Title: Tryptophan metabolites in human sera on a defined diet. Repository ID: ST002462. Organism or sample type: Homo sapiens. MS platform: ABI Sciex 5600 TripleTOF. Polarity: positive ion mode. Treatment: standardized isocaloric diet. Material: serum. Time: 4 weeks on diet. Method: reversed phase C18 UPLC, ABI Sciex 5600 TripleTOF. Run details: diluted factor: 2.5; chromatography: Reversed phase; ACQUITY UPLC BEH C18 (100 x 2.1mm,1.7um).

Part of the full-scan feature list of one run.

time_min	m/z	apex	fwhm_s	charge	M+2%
5.91	191.954	1.3e2	28	-	-
5.91	225.982	8.4e1	39	-	-
5.91	193.936	8.2e1	14	-	-
5.91	180.122	7.0e1	21	-	-
5.91	125.977	5.5e1	30	-	-
5.91	108.053	5.5e1	39	-	-
5.91	342.132	3.4e1	14	-	-
5.94	116.985	1.2e2	14	-	-
5.98	371.143	3.2e2	23	-	-
5.98	283.147	2.8e2	21	-	-
5.98	141.003	1.5e2	34	-	-
5.98	144.116	1.3e2	25	-	-
5.98	305.191	9.4e1	14	-	-
5.98	100.940	8.6e1	28	-	-
5.98	393.344	6.4e1	18	-	-
5.98	171.014	6.3e1	30	-	-
5.98	255.258	6.1e1	12	-	-
6.02	111.089	3.9e2	9	-	-
6.02	166.103	3.3e2	14	-	-
6.02	137.108	2.9e2	21	-	-
6.02	83.091	2.7e2	16	-	-
6.02	123.065	1.7e2	37	-	-
6.02	185.133	1.2e2	34	-	-
6.02	217.215	1.1e2	14	-	-
6.02	112.087	9.9e1	23	-	-
6.02	68.998	6.6e1	94	-	-
6.02	301.179	6.3e1	18	-	-
6.02	237.964	5.1e1	25	-	-
6.02	83.946	4.1e1	34	-	-
6.02	70.069	3.8e1	62	-	-
6.06	127.124	2.2e2	9	-	-
6.06	258.123	2.2e2	9	-	-
6.06	110.070	1.3e2	23	-	-
6.06	160.975	1.2e2	14	-	-
6.06	101.949	9.3e1	16	-	-
6.06	271.294	9.1e1	16	-	-
6.06	102.962	8.4e1	21	-	-
6.06	130.098	8.4e1	34	-	-
6.06	182.100	7.4e1	25	-	-
6.10	179.124	5.2e2	11	-	-
6.10	151.089	3.3e2	16	-	-
6.10	151.124	2.5e2	14	-	-
6.10	67.058	2.4e2	16	-	-
6.14	369.393	6.0e2	11	-	-
6.14	149.037	5.7e2	9	-	-
6.14	95.093	4.8e2	9	-	-
6.14	103.964	4.7e2	14	-	-
6.14	91.061	4.4e2	11	-	-
6.14	126.974	4.2e2	60	-	-
6.14	93.077	4.2e2	14	-	-
6.14	119.096	4.1e2	16	-	-
6.14	100.083	4.0e2	16	-	-
6.14	90.952	3.9e2	16	-	-
6.14	124.097	3.8e2	11	-	-
6.14	114.981	3.7e2	18	-	-
6.14	129.081	3.5e2	9	-	-
6.14	190.952	3.4e2	21	-	-
6.14	117.968	3.0e2	11	-	-
6.14	139.123	2.9e2	9	-	-
6.14	137.071	2.9e2	21	-	-
6.14	85.948	2.9e2	14	-	-
6.14	220.135	2.8e2	32	-	-
6.14	223.117	2.8e2	23	-	-
6.14	167.123	2.4e2	21	-	-
6.14	160.111	7.9e1	32	-	-
6.17	183.119	4.4e2	14	-	-
6.17	275.074	4.3e2	16	-	-
6.17	223.119	2.3e2	16	-	-
6.17	97.072	1.9e2	30	-	-
6.17	175.127	1.5e2	14	-	-
6.17	186.129	1.3e2	21	-	-
6.17	211.116	1.2e2	21	-	-
6.17	355.113	1.1e2	28	-	-
6.17	249.137	1.1e2	30	-	-
6.17	270.310	9.6e1	14	-	-
6.17	384.345	9.2e1	16	-	-
6.17	79.060	6.1e1	21	-	-
6.17	125.997	4.9e1	25	-	-
6.17	123.127	4.7e1	30	-	-
6.21	136.124	5.8e1	57	-	-
6.25	125.107	4.6e2	14	-	-
6.25	236.964	3.5e2	32	-	-
6.25	218.046	3.4e2	16	-	-
6.25	171.117	3.4e2	21	-	-
6.25	140.082	2.6e2	41	-	-
6.25	353.355	2.6e2	30	-	-
6.25	121.074	1.9e2	21	-	-
6.25	465.501	1.9e2	18	-	-
6.25	143.119	1.8e2	11	-	-
6.25	261.155	1.7e2	23	-	-
6.25	153.104	1.6e2	30	-	-
6.25	177.108	1.2e2	11	-	-
6.25	209.138	1.2e2	25	-	-
6.25	141.103	9.9e1	30	-	-
6.25	218.949	6.5e1	30	-	-
6.25	99.956	5.8e1	25	-	-
6.25	138.000	5.2e1	21	-	-
6.29	140.998	1.7e2	14	-	-
6.29	165.106	1.4e2	117	-	-
6.33	391.327	5.9e2	12	-	-
